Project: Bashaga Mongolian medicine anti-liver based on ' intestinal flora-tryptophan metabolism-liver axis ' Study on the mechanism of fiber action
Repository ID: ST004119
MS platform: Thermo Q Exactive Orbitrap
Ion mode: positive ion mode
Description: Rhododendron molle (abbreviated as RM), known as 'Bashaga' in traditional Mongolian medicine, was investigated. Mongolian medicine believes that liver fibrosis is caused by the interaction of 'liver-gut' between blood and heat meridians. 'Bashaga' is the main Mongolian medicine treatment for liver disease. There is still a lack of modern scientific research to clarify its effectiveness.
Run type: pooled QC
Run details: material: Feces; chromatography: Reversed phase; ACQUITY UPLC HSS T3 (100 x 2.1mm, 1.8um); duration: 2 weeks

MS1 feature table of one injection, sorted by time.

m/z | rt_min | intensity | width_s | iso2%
263.2007 | 6.81 | 5.6e5 | 11 | -
121.1015 | 6.81 | 5.4e5 | 11 | -
395.3313 | 6.81 | 5.4e5 | 13 | -
502.2931 | 6.81 | 4.8e5 | 13 | -
187.1483 | 6.81 | 4.6e5 | 11 | -
163.1483 | 6.81 | 4.6e5 | 11 | -
248.1487 | 6.81 | 4.4e5 | 13 | -
119.0860 | 6.81 | 4.3e5 | 11 | -
159.1170 | 6.81 | 3.8e5 | 15 | -
167.1069 | 6.81 | 3.8e5 | 11 | -
273.1850 | 6.81 | 3.7e5 | 13 | -
131.0858 | 6.81 | 3.3e5 | 13 | -
287.2006 | 6.81 | 3.3e5 | 13 | -
173.1328 | 6.81 | 3.2e5 | 28 | -
237.1850 | 6.81 | 3.0e5 | 9 | -
453.3368 | 6.81 | 2.5e5 | 15 | -
241.1954 | 6.81 | 2.4e5 | 9 | -
107.0861 | 6.81 | 2.3e5 | 15 | -
233.1538 | 6.81 | 2.2e5 | 9 | -
146.0602 | 6.85 | 2.3e6 | 11 | -
415.2821 | 6.85 | 1.9e6 | 6 | -
192.0657 | 6.85 | 1.8e6 | 11 | -
318.0985 | 6.85 | 1.3e6 | 6 | -
175.1484 | 6.85 | 1.2e6 | 11 | -
291.1957 | 6.85 | 1.2e6 | 9 | -
275.2008 | 6.85 | 1.1e6 | 11 | -
138.9955 | 6.85 | 1.1e6 | 17 | -
564.3321 | 6.85 | 1.1e6 | 9 | -
309.2061 | 6.85 | 8.9e5 | 11 | -
529.2498 | 6.85 | 8.8e5 | 6 | -
832.4531 | 6.85 | 8.4e5 | 9 | -
135.1171 | 6.85 | 8.2e5 | 11 | -
568.3406 | 6.85 | 7.5e5 | 9 | -
670.3643 | 6.85 | 7.1e5 | 24 | -
528.2645 | 6.85 | 7.0e5 | 9 | -
665.4606 | 6.85 | 6.4e5 | 9 | -
181.1225 | 6.85 | 6.4e5 | 9 | -
599.3699 | 6.85 | 6.0e5 | 9 | -
688.4477 | 6.85 | 5.9e5 | 13 | -
149.1327 | 6.85 | 5.5e5 | 11 | -
837.4098 | 6.85 | 4.7e5 | 15 | -
174.0552 | 6.85 | 4.4e5 | 11 | -
145.1015 | 6.85 | 4.0e5 | 11 | -
675.3202 | 6.85 | 3.7e5 | 15 | -
249.1850 | 6.85 | 3.7e5 | 11 | -
239.1433 | 6.85 | 3.6e5 | 9 | -
111.9688 | 6.85 | 3.5e5 | 15 | -
177.1277 | 6.85 | 3.5e5 | 9 | -
546.3216 | 6.85 | 3.4e5 | 9 | -
140.9514 | 6.85 | 3.2e5 | 80 | -
217.1954 | 6.85 | 3.1e5 | 15 | -
193.1225 | 6.85 | 3.0e5 | 11 | -
289.2165 | 6.85 | 2.5e5 | 13 | -
137.9876 | 6.85 | 2.2e5 | 30 | -
229.1589 | 6.85 | 2.2e5 | 9 | -
163.1119 | 6.85 | 2.1e5 | 11 | -
153.0912 | 6.85 | 2.0e5 | 22 | -
105.0704 | 6.85 | 2.0e5 | 11 | -
437.3271 | 6.85 | 1.8e5 | 6 | -
413.2665 | 6.88 | 4.6e5 | 9 | -
331.2483 | 6.88 | 3.5e5 | 9 | -
358.3318 | 6.88 | 3.5e5 | 13 | -
471.3476 | 6.88 | 2.4e5 | 17 | -
160.9839 | 6.88 | 1.7e5 | 54 | -
408.3111 | 6.92 | 1.7e6 | 9 | -
277.2165 | 6.92 | 1.6e6 | 17 | -
542.3217 | 6.92 | 1.5e6 | 11 | -
337.2528 | 6.92 | 1.4e6 | 9 | -
295.2270 | 6.92 | 1.2e6 | 13 | -
426.3581 | 6.92 | 8.5e5 | 11 | -
299.2584 | 6.92 | 6.5e5 | 15 | -
281.2478 | 6.92 | 6.2e5 | 11 | -
335.2194 | 6.92 | 5.7e5 | 13 | -
313.2377 | 6.92 | 2.6e5 | 6 | -
302.1859 | 6.92 | 2.5e5 | 28 | -
399.3592 | 6.92 | 1.7e5 | 13 | -
331.2844 | 6.92 | 1.7e5 | 17 | -
237.1487 | 6.92 | 1.5e5 | 41 | -
245.1900 | 6.92 | 1.4e5 | 11 | -
109.0229 | 6.95 | 1.9e6 | 9 | -
409.3468 | 6.95 | 1.8e6 | 11 | -
263.1645 | 6.95 | 1.5e6 | 6 | -
141.9588 | 6.95 | 1.3e6 | 9 | -
441.3732 | 6.95 | 8.6e5 | 9 | -
287.6333 | 6.95 | 8.3e5 | 9 | -
415.1884 | 6.95 | 6.1e5 | 13 | -
110.5192 | 6.95 | 5.0e5 | 9 | -
130.5336 | 6.95 | 4.9e5 | 9 | -
199.9757 | 6.95 | 4.4e5 | 6 | -
397.3106 | 6.95 | 3.8e5 | 15 | -
108.0234 | 6.95 | 3.4e5 | 9 | -
180.9900 | 6.95 | 3.4e5 | 28 | -
132.0354 | 6.95 | 3.1e5 | 43 | -
386.3270 | 6.95 | 2.6e5 | 17 | -
193.1590 | 6.95 | 2.5e5 | 9 | -
203.1433 | 6.95 | 2.4e5 | 19 | -
245.1538 | 6.95 | 2.0e5 | 22 | -
259.2058 | 6.95 | 1.7e5 | 17 | -
181.9780 | 6.95 | 1.6e5 | 98 | -
293.2113 | 6.99 | 1.8e6 | 13 | -
419.3311 | 6.99 | 8.3e5 | 9 | -
424.2824 | 6.99 | 8.2e5 | 11 | -
374.3269 | 6.99 | 6.2e5 | 7 | -
231.1746 | 6.99 | 1.7e5 | 15 | -
379.3000 | 6.99 | 1.6e5 | 13 | -
456.3193 | 6.99 | 1.6e5 | 13 | -
313.2738 | 7.03 | 1.2e6 | 11 | -
391.2458 | 7.03 | 9.6e5 | 26 | -
498.3278 | 7.03 | 6.7e5 | 11 | -
328.3212 | 7.03 | 2.9e5 | 13 | -
225.0297 | 7.03 | 1.7e5 | 17 | -
417.2963 | 7.06 | 6.2e5 | 11 | -
421.3095 | 7.06 | 3.8e5 | 11 | -
263.2372 | 7.06 | 2.6e5 | 17 | -
526.3020 | 7.06 | 2.1e5 | 13 | -
359.1854 | 7.06 | 1.6e5 | 9 | -
217.1591 | 7.06 | 1.4e5 | 24 | -
439.3212 | 7.10 | 1.1e6 | 9 | -
411.3263 | 7.10 | 5.9e5 | 11 | -
443.3165 | 7.10 | 4.3e5 | 11 | -
401.3420 | 7.10 | 3.7e5 | 13 | -
393.3152 | 7.10 | 3.6e5 | 11 | -
239.1644 | 7.10 | 3.1e5 | 11 | -
470.3637 | 7.10 | 2.9e5 | 9 | -
197.0964 | 7.10 | 2.3e5 | 11 | -
429.3370 | 7.10 | 2.1e5 | 15 | -
195.0809 | 7.10 | 2.1e5 | 13 | -
437.3049 | 7.10 | 1.6e5 | 28 | -
473.3630 | 7.13 | 1.6e6 | 9 | -
511.3040 | 7.13 | 1.1e6 | 15 | -
417.3367 | 7.13 | 7.7e5 | 9 | -
449.3269 | 7.13 | 2.1e5 | 20 | -
426.3443 | 7.13 | 1.8e5 | 15 | -
496.3404 | 7.17 | 2.1e6 | 9 | -
459.3479 | 7.17 | 1.7e6 | 13 | -
493.2932 | 7.17 | 1.6e6 | 17 | -
475.2825 | 7.17 | 1.0e6 | 17 | -
484.2664 | 7.17 | 8.5e5 | 9 | -
358.3683 | 7.17 | 7.3e5 | 9 | -
401.2881 | 7.17 | 3.9e5 | 9 | -
197.1540 | 7.17 | 2.9e5 | 7 | -
314.3055 | 7.17 | 2.0e5 | 13 | -
374.2253 | 7.17 | 1.4e5 | 17 | -
439.2843 | 7.17 | 1.4e5 | 13 | -
170.9810 | 7.17 | 1.4e5 | 24 | -
339.2897 | 7.21 | 1.0e6 | 17 | -
466.3358 | 7.21 | 9.8e5 | 9 | -
427.3212 | 7.21 | 4.1e5 | 13 | -
533.2857 | 7.21 | 3.7e5 | 20 | -
307.2270 | 7.21 | 3.6e5 | 9 | -
441.3005 | 7.21 | 2.0e5 | 22 | -
399.3261 | 7.24 | 1.5e6 | 13 | -
488.3174 | 7.24 | 9.1e5 | 7 | -
409.3472 | 7.24 | 9.0e5 | 11 | -
318.7064 | 7.24 | 7.2e5 | 9 | -
485.2497 | 7.24 | 6.2e5 | 9 | -
326.3783 | 7.24 | 6.1e5 | 7 | -
201.1640 | 7.24 | 5.5e5 | 11 | -
665.4604 | 7.24 | 4.8e5 | 13 | -
331.2634 | 7.24 | 4.8e5 | 11 | -
890.4951 | 7.24 | 4.8e5 | 15 | -
411.3625 | 7.24 | 4.6e5 | 35 | -
403.3360 | 7.24 | 4.4e5 | 9 | -
135.1170 | 7.24 | 4.2e5 | 11 | -
203.1798 | 7.24 | 3.9e5 | 11 | -
200.2274 | 7.24 | 3.9e5 | 35 | -
513.3551 | 7.24 | 3.5e5 | 15 | -
215.1796 | 7.24 | 3.5e5 | 13 | -
233.1901 | 7.24 | 3.4e5 | 11 | -
663.4449 | 7.24 | 3.0e5 | 17 | -
205.1589 | 7.24 | 2.8e5 | 11 | -
273.2215 | 7.24 | 2.5e5 | 15 | -
289.2164 | 7.24 | 2.3e5 | 9 | -
413.3053 | 7.24 | 2.3e5 | 52 | -
714.3910 | 7.24 | 2.2e5 | 13 | -
485.3254 | 7.24 | 2.0e5 | 9 | -
895.4499 | 7.24 | 2.0e5 | 13 | -
661.4054 | 7.24 | 1.9e5 | 48 | -
632.3623 | 7.24 | 1.8e5 | 39 | -
326.1958 | 7.24 | 1.6e5 | 17 | -
529.3424 | 7.24 | 1.5e5 | 46 | -
558.3849 | 7.24 | 1.5e5 | 28 | -
331.7084 | 7.24 | 1.5e5 | 28 | -
275.1230 | 7.28 | 2.3e6 | 11 | -
351.2532 | 7.28 | 2.2e6 | 13 | -
381.3152 | 7.28 | 1.4e6 | 9 | -
255.2321 | 7.28 | 1.2e6 | 17 | -
219.1746 | 7.28 | 9.8e5 | 13 | -
295.6364 | 7.28 | 9.3e5 | 9 | -
296.6367 | 7.28 | 9.0e5 | 9 | -
508.2134 | 7.28 | 8.4e5 | 9 | -
326.6924 | 7.28 | 7.0e5 | 9 | -
113.5718 | 7.28 | 7.0e5 | 9 | -
267.1371 | 7.28 | 7.0e5 | 15 | -
189.1640 | 7.28 | 6.3e5 | 9 | -
165.0913 | 7.28 | 6.3e5 | 9 | -
263.2008 | 7.28 | 5.6e5 | 9 | -
207.1747 | 7.28 | 5.6e5 | 9 | -
149.1328 | 7.28 | 5.1e5 | 11 | -
282.2790 | 7.28 | 4.7e5 | 9 | -
